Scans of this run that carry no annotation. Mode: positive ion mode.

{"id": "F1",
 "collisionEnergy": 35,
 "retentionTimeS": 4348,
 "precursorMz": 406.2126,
 "mzs": [389.1587, 388.3352, 370.8880, 349.2603, 346.1731, 323.9565, 286.0159],
 "intensities": [64, 18, 9, 8, 100, 4, 16]}

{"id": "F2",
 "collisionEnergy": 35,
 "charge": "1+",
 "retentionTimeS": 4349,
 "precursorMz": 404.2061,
 "mzs": [387.1636],
 "intensities": [100]}

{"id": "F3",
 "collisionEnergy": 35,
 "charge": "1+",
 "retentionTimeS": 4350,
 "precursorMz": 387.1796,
 "mzs": [369.1926, 281.1093, 265.1463, 263.0401, 245.1050, 233.0638, 202.9851, 173.0013, 145.0238, 137.1036, 126.9847, 118.9658],
 "intensities": [13, 100, 28, 55, 13, 18, 6, 4, 16, 10, 37, 37]}

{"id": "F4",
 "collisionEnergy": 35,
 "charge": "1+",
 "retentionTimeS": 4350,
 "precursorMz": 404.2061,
 "mzs": [389.0714, 388.1586, 347.3707, 346.1579, 286.1181],
 "intensities": [41, 18, 5, 100, 19]}

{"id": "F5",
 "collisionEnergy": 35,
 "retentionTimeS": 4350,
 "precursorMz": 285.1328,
 "mzs": [268.1287, 267.1722, 243.1365, 241.2355, 239.0600, 231.0959, 225.1262, 222.8950, 217.1302, 186.9799, 168.9317, 165.0379, 160.9603, 155.1139, 153.1164, 147.0643, 143.1100, 125.0460, 123.0201, 110.9326, 94.8923],
 "intensities": [6, 100, 9, 5, 6, 6, 7, 16, 5, 5, 11, 35, 4, 7, 4, 5, 6, 5, 11, 5, 7]}

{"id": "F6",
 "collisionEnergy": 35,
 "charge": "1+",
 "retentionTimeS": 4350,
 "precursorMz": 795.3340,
 "mzs": [781.0690, 779.0477, 778.2081, 750.1708, 679.3492, 410.2698, 409.3032, 392.3267],
 "intensities": [8, 17, 12, 6, 9, 91, 100, 6]}

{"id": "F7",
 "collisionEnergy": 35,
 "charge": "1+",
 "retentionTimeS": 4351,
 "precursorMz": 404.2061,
 "mzs": [387.0710, 386.4229],
 "intensities": [100, 10]}

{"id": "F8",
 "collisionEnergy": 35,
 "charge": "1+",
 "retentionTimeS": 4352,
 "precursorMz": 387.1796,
 "mzs": [369.1253, 281.0406, 265.1714, 262.9778, 245.0420, 233.0650, 203.1025, 144.9200, 137.0076, 126.9906, 118.9628],
 "intensities": [12, 100, 32, 47, 8, 17, 7, 14, 9, 39, 31]}

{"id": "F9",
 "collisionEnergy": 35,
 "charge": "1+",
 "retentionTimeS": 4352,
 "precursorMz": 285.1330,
 "mzs": [268.0174, 267.1766, 253.1484, 249.2776, 223.0651, 207.1684, 197.0936, 187.0282, 185.2222, 170.9491, 165.0968, 157.0824, 155.1374, 147.0149, 123.0794],
 "intensities": [6, 100, 4, 6, 11, 10, 5, 6, 6, 6, 31, 4, 5, 5, 7]}

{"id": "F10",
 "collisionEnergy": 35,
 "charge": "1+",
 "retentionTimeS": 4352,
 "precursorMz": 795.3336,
 "mzs": [778.3051, 410.3562, 409.2938],
 "intensities": [6, 93, 100]}

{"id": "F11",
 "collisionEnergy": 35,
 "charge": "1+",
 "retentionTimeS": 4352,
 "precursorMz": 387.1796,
 "mzs": [380.0984, 372.4593, 371.6895, 371.0322, 357.1887, 353.2299, 344.1199, 331.2856, 330.3615, 317.1581, 293.2584, 283.1381, 282.0691, 281.1234, 279.9915, 267.1055, 265.9137, 264.9984, 264.0875, 263.1542, 261.2928, 247.1957, 245.9950, 244.9361, 234.9816, 216.8808, 185.1148, 165.1063, 138.0132, 136.9921, 133.9011, 129.0885, 127.9547, 127.0555, 119.9049, 118.9801],
 "intensities": [17, 90, 16, 64, 5, 8, 9, 31, 6, 7, 11, 100, 21, 6, 9, 26, 34, 67, 23, 17, 8, 14, 13, 11, 7, 7, 13, 5, 5, 16, 6, 7, 20, 44, 12, 23]}

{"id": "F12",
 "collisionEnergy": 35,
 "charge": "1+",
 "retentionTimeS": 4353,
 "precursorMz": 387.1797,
 "mzs": [369.2258, 281.0078, 265.0923, 263.0129, 245.0609, 232.8814, 202.9722, 144.9705, 137.0384, 126.9270, 118.9240],
 "intensities": [10, 100, 33, 54, 18, 14, 6, 13, 7, 44, 28]}

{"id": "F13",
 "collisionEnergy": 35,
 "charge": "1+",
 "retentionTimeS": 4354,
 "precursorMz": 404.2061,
 "mzs": [388.0880, 387.2967],
 "intensities": [100, 25]}

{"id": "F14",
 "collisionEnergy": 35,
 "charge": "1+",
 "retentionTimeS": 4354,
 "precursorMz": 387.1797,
 "mzs": [371.1729, 370.1873, 353.0974, 334.8688, 282.1023, 281.0763, 267.2995, 266.0979, 264.9833, 264.1474, 263.1843, 254.9296, 246.1456, 244.8966, 234.0764, 233.0145, 223.2280, 204.0689, 203.2518, 174.0142, 145.8997, 144.9697, 138.0003, 137.0420, 128.0202, 127.0085, 120.0248, 118.8994],
 "intensities": [21, 14, 5, 5, 100, 66, 7, 46, 26, 83, 40, 6, 21, 16, 20, 29, 7, 8, 6, 4, 5, 18, 5, 14, 25, 67, 34, 49]}

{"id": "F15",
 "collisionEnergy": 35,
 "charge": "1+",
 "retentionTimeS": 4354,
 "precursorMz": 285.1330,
 "mzs": [267.2092, 266.1146, 249.0264, 243.1603, 239.0988, 225.1284, 222.8254, 207.2405, 197.0641, 169.0542, 165.0272, 146.9069, 129.1277, 124.9594, 123.1008, 121.0630],
 "intensities": [100, 7, 5, 7, 5, 6, 13, 9, 10, 4, 37, 7, 5, 8, 14, 7]}

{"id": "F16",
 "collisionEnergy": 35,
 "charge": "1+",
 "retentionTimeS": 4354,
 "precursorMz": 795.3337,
 "mzs": [410.2711, 409.1583],
 "intensities": [67, 100]}

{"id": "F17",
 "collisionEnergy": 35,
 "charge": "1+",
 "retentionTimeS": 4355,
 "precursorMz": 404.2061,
 "mzs": [388.2476],
 "intensities": [100]}

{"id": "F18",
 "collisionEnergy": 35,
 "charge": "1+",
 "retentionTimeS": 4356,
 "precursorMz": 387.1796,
 "mzs": [371.1808, 370.3200, 282.1166, 281.1049, 266.0749, 265.1713, 264.0308, 262.9992, 246.0065, 244.9058, 233.9796, 233.0197, 204.0770, 202.9789, 145.8675, 144.9777, 137.9751, 137.0268, 127.9046, 127.0090, 119.9976, 119.0650],
 "intensities": [7, 15, 100, 64, 30, 28, 63, 32, 7, 11, 17, 16, 6, 4, 5, 17, 10, 10, 18, 62, 24, 32]}

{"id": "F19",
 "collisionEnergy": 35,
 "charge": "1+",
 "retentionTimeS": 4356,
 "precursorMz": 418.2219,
 "mzs": [387.1043, 369.1472, 281.0602],
 "intensities": [100, 5, 7]}

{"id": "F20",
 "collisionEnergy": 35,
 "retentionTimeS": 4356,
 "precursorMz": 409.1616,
 "mzs": [391.4146, 390.3605, 379.2835, 351.2254, 289.1671],
 "intensities": [18, 57, 12, 9, 100]}

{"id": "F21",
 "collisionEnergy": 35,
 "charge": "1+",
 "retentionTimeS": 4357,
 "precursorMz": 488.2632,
 "mzs": [471.3320, 470.1158, 459.8896, 453.0997, 442.0634, 425.1676, 367.9551, 282.1735],
 "intensities": [9, 19, 6, 5, 100, 14, 12, 4]}

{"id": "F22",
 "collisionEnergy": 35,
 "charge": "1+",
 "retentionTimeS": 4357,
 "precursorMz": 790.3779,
 "mzs": [772.2614, 771.1299, 736.2248, 727.0488, 712.3970, 700.3926, 660.8618, 636.6262, 625.9534, 472.1463, 463.3790, 459.0817, 403.8078, 403.0699, 393.3411, 387.1708, 384.2072, 369.2962, 365.3098, 321.2245, 297.2577],
 "intensities": [12, 18, 14, 18, 14, 19, 8, 8, 12, 13, 8, 10, 100, 24, 13, 37, 11, 8, 9, 13, 19]}

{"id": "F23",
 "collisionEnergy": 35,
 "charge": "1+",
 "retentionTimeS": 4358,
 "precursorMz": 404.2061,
 "mzs": [388.0676, 387.0576],
 "intensities": [100, 12]}

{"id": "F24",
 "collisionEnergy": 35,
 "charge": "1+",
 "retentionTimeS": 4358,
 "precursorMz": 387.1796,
 "mzs": [371.1819, 370.3403, 284.1877, 282.1313, 281.0364, 266.1955, 264.1621, 263.0779, 245.9621, 233.0389, 224.2070, 204.0106, 203.1287, 179.1144, 145.0518, 137.0799, 128.0165, 126.9783, 120.0563, 118.9743],
 "intensities": [8, 14, 4, 100, 42, 20, 62, 39, 5, 5, 4, 12, 12, 6, 11, 8, 20, 40, 21, 28]}

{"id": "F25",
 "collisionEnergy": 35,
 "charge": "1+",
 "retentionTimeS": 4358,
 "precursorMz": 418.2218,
 "mzs": [387.0865, 369.1646, 281.0605],
 "intensities": [100, 6, 9]}

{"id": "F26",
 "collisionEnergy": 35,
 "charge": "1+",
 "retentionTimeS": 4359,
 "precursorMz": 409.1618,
 "mzs": [391.4268, 390.3581, 379.2647, 373.3498, 351.1218, 335.2958, 295.2084, 289.1609],
 "intensities": [21, 54, 15, 5, 6, 5, 5, 100]}

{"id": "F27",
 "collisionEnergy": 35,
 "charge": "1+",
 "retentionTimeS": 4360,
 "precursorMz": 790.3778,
 "mzs": [772.4593, 771.4380, 765.7394, 753.8863, 712.1953, 686.5176, 677.6223, 671.4851, 650.8907, 583.3690, 572.6657, 500.2902, 413.0387, 409.3057, 404.3823, 375.1591, 293.1160, 271.3047, 255.1740],
 "intensities": [50, 46, 61, 100, 12, 14, 13, 24, 9, 22, 8, 24, 10, 20, 10, 34, 9, 25, 15]}

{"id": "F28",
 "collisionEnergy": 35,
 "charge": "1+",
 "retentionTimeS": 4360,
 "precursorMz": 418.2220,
 "mzs": [387.0881, 369.1683, 281.0199],
 "intensities": [100, 5, 7]}

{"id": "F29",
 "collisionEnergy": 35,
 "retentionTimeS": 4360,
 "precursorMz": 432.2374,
 "mzs": [387.1082, 369.2202, 281.0137],
 "intensities": [100, 8, 9]}

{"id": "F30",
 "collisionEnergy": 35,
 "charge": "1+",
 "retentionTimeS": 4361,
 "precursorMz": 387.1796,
 "mzs": [371.3518, 347.3778, 343.2137, 331.2776, 330.2840, 329.3442, 326.3174, 314.9820, 309.2549, 283.1895, 282.2027, 281.0222, 279.0434, 271.1154, 266.9268, 266.1956, 264.9144, 264.2032, 263.1960, 257.2664, 246.9482, 234.8891, 225.1697, 224.1400, 222.9685, 219.2287, 217.9014, 186.1828, 174.1305, 148.9501, 147.0366, 129.1001, 127.0171, 120.0772, 118.9987],
 "intensities": [47, 7, 22, 10, 15, 12, 9, 14, 6, 100, 99, 9, 22, 7, 41, 31, 77, 54, 9, 7, 14, 48, 18, 24, 8, 7, 9, 7, 5, 10, 8, 10, 49, 37, 40]}

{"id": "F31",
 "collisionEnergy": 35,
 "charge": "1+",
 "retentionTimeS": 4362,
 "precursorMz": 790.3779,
 "mzs": [772.2741, 744.5788, 728.3642, 724.7075, 701.4490, 670.7635, 668.9973, 641.1428, 626.4081, 607.2415, 510.4652, 488.3738, 437.1042, 403.2702, 387.1555, 377.1250, 365.7195, 353.9588, 329.2684],
 "intensities": [84, 22, 50, 93, 20, 29, 20, 16, 40, 25, 28, 9, 37, 9, 100, 18, 34, 45, 25]}

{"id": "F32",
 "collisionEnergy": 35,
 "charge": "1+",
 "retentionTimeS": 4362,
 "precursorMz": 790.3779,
 "mzs": [732.4732, 617.0479, 551.3281, 520.9017, 439.4106, 437.2518, 435.1942, 419.1379, 414.2366, 402.3870, 368.0879],
 "intensities": [52, 61, 70, 28, 34, 95, 59, 30, 49, 100, 78]}

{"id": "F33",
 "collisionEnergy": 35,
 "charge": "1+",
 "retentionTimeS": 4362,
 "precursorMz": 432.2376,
 "mzs": [387.0144, 369.1834, 281.1467],
 "intensities": [100, 6, 8]}

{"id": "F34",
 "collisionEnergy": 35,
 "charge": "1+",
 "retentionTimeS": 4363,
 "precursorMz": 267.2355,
 "mzs": [249.1042, 239.1117, 225.0735, 221.0275, 219.2246, 210.9390, 208.8500, 207.2289, 182.9581, 179.1660, 169.0400, 147.0409, 128.8904, 122.9135, 121.0309, 111.0245, 109.0785, 105.0154, 94.8865, 92.9220, 80.9743],
 "intensities": [48, 4, 8, 5, 16, 5, 24, 4, 5, 4, 11, 30, 12, 10, 100, 7, 6, 37, 4, 12, 8]}

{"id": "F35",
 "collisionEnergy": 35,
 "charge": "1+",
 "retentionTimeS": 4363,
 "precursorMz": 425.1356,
 "mzs": [407.2932, 406.3094, 401.8754, 399.3211, 389.3772, 384.4669, 383.3160, 379.3023, 367.3713, 365.2561, 364.3778, 360.6818, 353.3591, 351.2562, 337.1164, 335.9531, 326.6748, 323.2053, 309.3631, 295.1053, 281.2621, 267.0662, 265.3053, 252.9370, 237.2246, 203.1621, 197.2469, 195.0656, 191.0540, 184.9956, 183.0186, 180.9897, 168.9509, 165.0705, 136.9322, 125.0159],
 "intensities": [100, 44, 6, 6, 18, 12, 6, 23, 25, 52, 15, 7, 6, 8, 13, 10, 7, 21, 10, 17, 7, 16, 6, 15, 12, 7, 11, 10, 8, 12, 6, 6, 6, 13, 8, 6]}

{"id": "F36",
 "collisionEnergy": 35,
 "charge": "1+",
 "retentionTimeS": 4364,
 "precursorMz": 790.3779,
 "mzs": [773.5633, 762.9626, 731.6135, 717.7970, 680.8077, 642.5865, 585.2615, 573.2826, 535.7441, 515.4266, 489.2990, 413.2127, 378.4204, 297.0140, 276.9630],
 "intensities": [81, 34, 12, 37, 18, 42, 100, 19, 42, 18, 23, 19, 20, 33, 32]}

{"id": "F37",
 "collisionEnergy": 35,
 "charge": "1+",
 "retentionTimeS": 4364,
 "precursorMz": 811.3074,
 "mzs": [793.2896, 751.5510, 747.8082, 736.1647, 693.6586, 619.3305, 597.5381, 579.4391, 565.3077, 506.2707, 504.0618, 491.2501, 433.1676, 423.3010, 419.2954, 405.4869, 393.3694, 372.0609],
 "intensities": [100, 25, 70, 51, 67, 62, 17, 52, 33, 12, 50, 46, 23, 18, 36, 27, 12, 61]}

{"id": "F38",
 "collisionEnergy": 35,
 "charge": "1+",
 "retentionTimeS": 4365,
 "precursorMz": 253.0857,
 "mzs": [238.0364, 235.1690, 225.2027, 197.0642, 184.9645, 167.0713, 150.9218, 129.0181],
 "intensities": [17, 9, 17, 9, 4, 5, 100, 17]}

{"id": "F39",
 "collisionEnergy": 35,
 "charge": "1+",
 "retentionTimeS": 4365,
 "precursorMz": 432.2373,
 "mzs": [387.0912, 369.2566, 281.0904, 267.0018],
 "intensities": [100, 6, 9, 6]}

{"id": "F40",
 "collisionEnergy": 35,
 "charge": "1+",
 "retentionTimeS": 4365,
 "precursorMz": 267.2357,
 "mzs": [251.0983, 250.0374, 249.1274, 239.1779, 231.1134, 219.1546, 211.0918, 209.0740, 202.9216, 189.1643, 175.0154, 168.9559, 147.0300, 145.0952, 137.0609, 128.9497, 123.1575, 120.9956, 110.9297, 104.9871, 93.0948, 90.9010, 81.0889],
 "intensities": [15, 5, 63, 6, 7, 16, 5, 14, 9, 5, 4, 9, 22, 5, 4, 23, 6, 100, 8, 30, 5, 5, 4]}

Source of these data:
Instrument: LTQ-FT (Thermo Fisher Scientific)
This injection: a blank or control run
Dataset: LC-MS analysis of parsley
Repository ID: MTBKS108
